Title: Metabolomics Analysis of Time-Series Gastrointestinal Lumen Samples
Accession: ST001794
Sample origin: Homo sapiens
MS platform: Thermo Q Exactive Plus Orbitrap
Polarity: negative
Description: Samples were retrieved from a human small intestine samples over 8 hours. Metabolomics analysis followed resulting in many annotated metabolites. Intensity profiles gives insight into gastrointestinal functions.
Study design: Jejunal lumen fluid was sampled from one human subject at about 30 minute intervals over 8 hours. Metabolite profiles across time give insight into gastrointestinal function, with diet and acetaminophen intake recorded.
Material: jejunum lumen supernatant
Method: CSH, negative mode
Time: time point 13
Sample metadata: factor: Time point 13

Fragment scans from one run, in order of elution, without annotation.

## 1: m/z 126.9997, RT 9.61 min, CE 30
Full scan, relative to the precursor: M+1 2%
TOP (above 60% of base peak) at m/z 102.0998.

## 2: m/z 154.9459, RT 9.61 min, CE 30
TOP (above 60% of base peak) at m/z 154.9460.
MID (5-25%) at m/z 72.9916.
LOW (below 5%) at m/z 73.0280; 111.9285; 123.0993.

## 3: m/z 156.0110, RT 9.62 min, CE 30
TOP (above 60% of base peak) at m/z 156.0110.
HIGH (25-60%) at m/z 92.0490.
LOW (below 5%) at m/z 78.9719.

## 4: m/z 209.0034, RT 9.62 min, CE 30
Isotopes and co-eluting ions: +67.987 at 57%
TOP (above 60% of base peak) at m/z 126.9997.
MID (5-25%) at m/z 141.0155; 197.9632.

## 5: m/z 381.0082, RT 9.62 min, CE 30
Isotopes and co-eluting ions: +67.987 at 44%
TOP (above 60% of base peak) at m/z 217.0020.
MID (5-25%) at m/z 174.9915.
LOW (below 5%) at m/z 217.0380.

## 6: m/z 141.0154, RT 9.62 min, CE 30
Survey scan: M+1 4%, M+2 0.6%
TOP (above 60% of base peak) at m/z 74.0003; 75.9087; 82.0999; 83.8663; 91.0331; 95.0147; 119.8443; 122.9579; 136.8859; 137.0926.

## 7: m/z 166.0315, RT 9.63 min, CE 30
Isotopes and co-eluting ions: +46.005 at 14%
TOP (above 60% of base peak) at m/z 117.2187; 123.5504; 148.0200.

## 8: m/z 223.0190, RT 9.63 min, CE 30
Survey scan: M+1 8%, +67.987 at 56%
TOP (above 60% of base peak) at m/z 141.0154.
MID (5-25%) at m/z 99.0049.

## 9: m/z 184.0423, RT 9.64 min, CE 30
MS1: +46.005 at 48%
TOP (above 60% of base peak) at m/z 184.0422.
MID (5-25%) at m/z 76.9684; 166.0314.
LOW (below 5%) at m/z 94.9789; 146.9878; 182.0256.

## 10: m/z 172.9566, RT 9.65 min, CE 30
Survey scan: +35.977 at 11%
TOP (above 60% of base peak) at m/z 154.9459.
MID (5-25%) at m/z 172.9565.

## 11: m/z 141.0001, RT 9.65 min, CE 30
TOP (above 60% of base peak) at m/z 85.1253; 90.7613.

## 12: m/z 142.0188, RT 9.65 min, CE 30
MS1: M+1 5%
TOP (above 60% of base peak) at m/z 80.0733; 84.9973; 86.1144.

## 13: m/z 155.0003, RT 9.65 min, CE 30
TOP (above 60% of base peak) at m/z 72.9916.
MID (5-25%) at m/z 70.0411; 73.0279.

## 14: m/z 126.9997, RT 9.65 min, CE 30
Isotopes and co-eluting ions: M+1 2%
TOP (above 60% of base peak) at m/z 88.1119; 89.6662.

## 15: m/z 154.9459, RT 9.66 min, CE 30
TOP (above 60% of base peak) at m/z 154.9459.
MID (5-25%) at m/z 72.9916.
LOW (below 5%) at m/z 73.0279; 78.0368.

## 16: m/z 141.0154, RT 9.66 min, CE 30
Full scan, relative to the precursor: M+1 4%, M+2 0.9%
TOP (above 60% of base peak) at m/z 77.3339; 115.3702; 121.8956.

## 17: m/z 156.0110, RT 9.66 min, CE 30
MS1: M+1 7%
TOP (above 60% of base peak) at m/z 156.0110.
HIGH (25-60%) at m/z 92.0490.
LOW (below 5%) at m/z 79.9795.

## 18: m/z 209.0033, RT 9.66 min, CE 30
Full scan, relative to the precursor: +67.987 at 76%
TOP (above 60% of base peak) at m/z 126.9997.
HIGH (25-60%) at m/z 141.0154.
LOW (below 5%) at m/z 166.9819.

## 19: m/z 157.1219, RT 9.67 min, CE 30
TOP (above 60% of base peak) at m/z 113.9246; 157.1220.
MID (5-25%) at m/z 75.0071; 98.9377; 113.0958.
LOW (below 5%) at m/z 89.0230; 93.0524.

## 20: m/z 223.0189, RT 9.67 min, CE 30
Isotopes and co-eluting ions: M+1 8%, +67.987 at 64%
TOP (above 60% of base peak) at m/z 141.0154.
MID (5-25%) at m/z 99.0049.

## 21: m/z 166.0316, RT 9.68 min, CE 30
TOP (above 60% of base peak) at m/z 96.5809; 111.9192; 131.6386; 166.0308.
HIGH (25-60%) at m/z 71.8385.

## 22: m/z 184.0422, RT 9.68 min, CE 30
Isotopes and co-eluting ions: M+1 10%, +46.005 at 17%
TOP (above 60% of base peak) at m/z 184.0422.
MID (5-25%) at m/z 76.9685; 166.0315.
LOW (below 5%) at m/z 94.9791; 166.0862; 182.0259.

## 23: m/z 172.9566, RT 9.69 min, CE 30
TOP (above 60% of base peak) at m/z 154.9459.
MID (5-25%) at m/z 172.9565.

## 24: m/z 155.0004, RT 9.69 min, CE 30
TOP (above 60% of base peak) at m/z 72.9916.
MID (5-25%) at m/z 73.0278.

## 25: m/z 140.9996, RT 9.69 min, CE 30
TOP (above 60% of base peak) at m/z 72.9757.

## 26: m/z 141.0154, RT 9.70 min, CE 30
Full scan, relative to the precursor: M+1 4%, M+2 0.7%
TOP (above 60% of base peak) at m/z 70.4245; 75.5205; 78.5903; 122.1614; 126.6690.

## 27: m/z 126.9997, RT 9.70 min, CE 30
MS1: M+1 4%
TOP (above 60% of base peak) at m/z 76.0267; 76.2945; 82.6919.

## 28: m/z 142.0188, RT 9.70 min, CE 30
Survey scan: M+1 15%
TOP (above 60% of base peak) at m/z 96.7644; 107.6796.

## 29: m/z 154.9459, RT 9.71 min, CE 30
TOP (above 60% of base peak) at m/z 154.9458.
MID (5-25%) at m/z 72.9915.
LOW (below 5%) at m/z 73.0278; 141.8728; 150.8413.

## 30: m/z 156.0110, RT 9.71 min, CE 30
TOP (above 60% of base peak) at m/z 156.0110.
HIGH (25-60%) at m/z 92.0490.
LOW (below 5%) at m/z 78.9717.

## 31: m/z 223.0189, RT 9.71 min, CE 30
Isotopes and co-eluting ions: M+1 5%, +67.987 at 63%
TOP (above 60% of base peak) at m/z 141.0153.
MID (5-25%) at m/z 99.0047.

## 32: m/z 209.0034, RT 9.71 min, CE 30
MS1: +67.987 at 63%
TOP (above 60% of base peak) at m/z 126.9997.
MID (5-25%) at m/z 127.0366; 141.0154.
LOW (below 5%) at m/z 76.9685.

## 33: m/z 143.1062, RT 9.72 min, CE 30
TOP (above 60% of base peak) at m/z 143.1065.
MID (5-25%) at m/z 72.6022; 89.1359; 109.7847; 126.4900.

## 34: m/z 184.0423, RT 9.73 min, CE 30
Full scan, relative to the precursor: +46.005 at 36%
TOP (above 60% of base peak) at m/z 184.0422.
MID (5-25%) at m/z 76.9684; 166.0315.
LOW (below 5%) at m/z 78.9837; 82.9519; 94.9793; 148.0211; 177.9287; 182.0260.

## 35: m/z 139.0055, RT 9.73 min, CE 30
TOP (above 60% of base peak) at m/z 96.9585.
HIGH (25-60%) at m/z 139.0056.
LOW (below 5%) at m/z 96.4286.

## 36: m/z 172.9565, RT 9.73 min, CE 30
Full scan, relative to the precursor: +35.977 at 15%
TOP (above 60% of base peak) at m/z 154.9459.
MID (5-25%) at m/z 172.9565.

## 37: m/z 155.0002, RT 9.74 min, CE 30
TOP (above 60% of base peak) at m/z 72.9916.
MID (5-25%) at m/z 73.0283.

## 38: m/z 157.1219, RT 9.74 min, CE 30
TOP (above 60% of base peak) at m/z 113.9247; 157.1220.
HIGH (25-60%) at m/z 75.0071.
MID (5-25%) at m/z 93.0523; 98.9376.
LOW (below 5%) at m/z 89.0230.

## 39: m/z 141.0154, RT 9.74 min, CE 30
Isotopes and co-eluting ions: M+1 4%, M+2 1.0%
TOP (above 60% of base peak) at m/z 71.1028; 76.0526; 77.9214; 84.0981; 87.9171; 92.0528; 98.0962; 98.8696; 103.0487; 107.1156; 114.9401; 129.8945; 135.8915; 138.8748; 138.9324; 138.9804.

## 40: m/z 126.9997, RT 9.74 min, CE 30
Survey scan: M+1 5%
TOP (above 60% of base peak) at m/z 95.0029.

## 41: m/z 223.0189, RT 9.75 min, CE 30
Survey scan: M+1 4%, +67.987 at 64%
TOP (above 60% of base peak) at m/z 141.0154.
LOW (below 5%) at m/z 99.0046.

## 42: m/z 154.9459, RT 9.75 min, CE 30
TOP (above 60% of base peak) at m/z 154.9459.
MID (5-25%) at m/z 72.9915.
LOW (below 5%) at m/z 73.0278; 94.9790.

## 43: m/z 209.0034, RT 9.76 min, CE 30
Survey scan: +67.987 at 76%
TOP (above 60% of base peak) at m/z 126.9997.
MID (5-25%) at m/z 141.0151.

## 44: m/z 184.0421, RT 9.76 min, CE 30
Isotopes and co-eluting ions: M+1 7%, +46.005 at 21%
TOP (above 60% of base peak) at m/z 184.0422.
MID (5-25%) at m/z 76.9685; 166.0317.
LOW (below 5%) at m/z 94.9789; 182.0271.

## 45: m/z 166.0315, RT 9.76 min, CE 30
TOP (above 60% of base peak) at m/z 94.0742; 122.7312.

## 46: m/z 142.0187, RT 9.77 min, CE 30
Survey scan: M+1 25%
TOP (above 60% of base peak) at m/z 72.0573; 113.9594; 140.4774.

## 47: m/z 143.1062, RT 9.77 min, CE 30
TOP (above 60% of base peak) at m/z 143.1065.
MID (5-25%) at m/z 74.5483; 97.7654; 124.4547.

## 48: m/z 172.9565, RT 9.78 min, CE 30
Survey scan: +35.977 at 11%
TOP (above 60% of base peak) at m/z 154.9459.
MID (5-25%) at m/z 172.9565.

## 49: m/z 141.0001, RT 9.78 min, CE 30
TOP (above 60% of base peak) at m/z 103.2332; 105.0057; 125.5852; 138.6167.

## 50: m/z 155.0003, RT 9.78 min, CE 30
TOP (above 60% of base peak) at m/z 72.9915.
MID (5-25%) at m/z 73.0278; 87.0071; 94.9789; 123.9852.

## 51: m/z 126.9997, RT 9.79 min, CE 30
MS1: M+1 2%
TOP (above 60% of base peak) at m/z 82.0586; 85.9711; 120.0905.

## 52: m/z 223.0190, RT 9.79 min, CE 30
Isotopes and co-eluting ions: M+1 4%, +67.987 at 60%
TOP (above 60% of base peak) at m/z 141.0154.

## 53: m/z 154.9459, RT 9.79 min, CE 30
TOP (above 60% of base peak) at m/z 154.9459.
MID (5-25%) at m/z 72.9917.
LOW (below 5%) at m/z 73.0278; 117.0504.

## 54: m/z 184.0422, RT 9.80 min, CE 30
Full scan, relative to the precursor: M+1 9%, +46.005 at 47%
TOP (above 60% of base peak) at m/z 184.0421.
MID (5-25%) at m/z 76.9685; 166.0317.
LOW (below 5%) at m/z 94.9791; 182.0266.

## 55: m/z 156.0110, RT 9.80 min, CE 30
TOP (above 60% of base peak) at m/z 156.0110.
HIGH (25-60%) at m/z 92.0490.

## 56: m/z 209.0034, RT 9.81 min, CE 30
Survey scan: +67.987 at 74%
TOP (above 60% of base peak) at m/z 126.9997.
MID (5-25%) at m/z 141.0154; 166.9826.

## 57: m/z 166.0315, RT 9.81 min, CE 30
TOP (above 60% of base peak) at m/z 88.1493; 136.6010; 164.0160.

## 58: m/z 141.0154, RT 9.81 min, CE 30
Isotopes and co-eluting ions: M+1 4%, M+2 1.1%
TOP (above 60% of base peak) at m/z 118.2556; 136.0401.

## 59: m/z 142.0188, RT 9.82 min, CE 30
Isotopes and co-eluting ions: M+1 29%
TOP (above 60% of base peak) at m/z 75.0790; 111.2298; 122.2255; 122.8110.

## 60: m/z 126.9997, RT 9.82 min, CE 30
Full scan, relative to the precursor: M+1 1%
TOP (above 60% of base peak) at m/z 74.3910; 113.8551; 120.1748.

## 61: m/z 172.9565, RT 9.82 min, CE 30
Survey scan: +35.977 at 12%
TOP (above 60% of base peak) at m/z 154.9459.
MID (5-25%) at m/z 172.9565.

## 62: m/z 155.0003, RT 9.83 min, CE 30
TOP (above 60% of base peak) at m/z 72.9916.
MID (5-25%) at m/z 73.0277.

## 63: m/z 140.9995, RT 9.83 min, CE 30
TOP (above 60% of base peak) at m/z 77.0235; 78.8312; 90.2245; 127.1418; 129.2253; 130.3464.

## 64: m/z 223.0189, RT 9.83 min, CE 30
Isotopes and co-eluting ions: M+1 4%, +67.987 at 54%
TOP (above 60% of base peak) at m/z 141.0154.

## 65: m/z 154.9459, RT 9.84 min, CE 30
TOP (above 60% of base peak) at m/z 154.9458.
MID (5-25%) at m/z 72.9916.
LOW (below 5%) at m/z 73.0278; 100.8668.

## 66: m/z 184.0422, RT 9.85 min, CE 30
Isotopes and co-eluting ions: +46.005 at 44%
TOP (above 60% of base peak) at m/z 184.0422.
MID (5-25%) at m/z 76.9685; 166.0316.
LOW (below 5%) at m/z 94.9790; 157.1838; 164.0183; 182.0261.

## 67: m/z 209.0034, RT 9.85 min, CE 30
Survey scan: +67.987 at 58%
TOP (above 60% of base peak) at m/z 126.9997.
MID (5-25%) at m/z 141.0152.
LOW (below 5%) at m/z 127.0365.

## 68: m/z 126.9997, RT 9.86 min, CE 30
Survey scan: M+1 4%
TOP (above 60% of base peak) at m/z 70.0611; 73.0952; 73.9340; 76.9613; 83.9232; 90.0462; 94.0170; 96.8704; 105.9936; 125.1568.

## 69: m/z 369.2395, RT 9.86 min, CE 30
TOP (above 60% of base peak) at m/z 125.0393; 127.5496; 203.0431; 260.9633.

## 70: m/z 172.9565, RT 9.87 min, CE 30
TOP (above 60% of base peak) at m/z 154.9459.
MID (5-25%) at m/z 172.9566.

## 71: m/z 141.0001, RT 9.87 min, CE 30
TOP (above 60% of base peak) at m/z 101.4576; 119.5869.

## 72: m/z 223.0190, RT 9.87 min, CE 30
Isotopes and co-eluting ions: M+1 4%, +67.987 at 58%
TOP (above 60% of base peak) at m/z 141.0154.
LOW (below 5%) at m/z 99.0048.

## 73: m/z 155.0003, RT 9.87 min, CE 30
TOP (above 60% of base peak) at m/z 72.9917.
MID (5-25%) at m/z 94.9793; 110.1445; 114.9618.

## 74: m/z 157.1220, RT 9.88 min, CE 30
TOP (above 60% of base peak) at m/z 113.9247; 157.1219.
MID (5-25%) at m/z 75.0070; 98.9376.
LOW (below 5%) at m/z 89.0224; 93.0524; 113.0954.
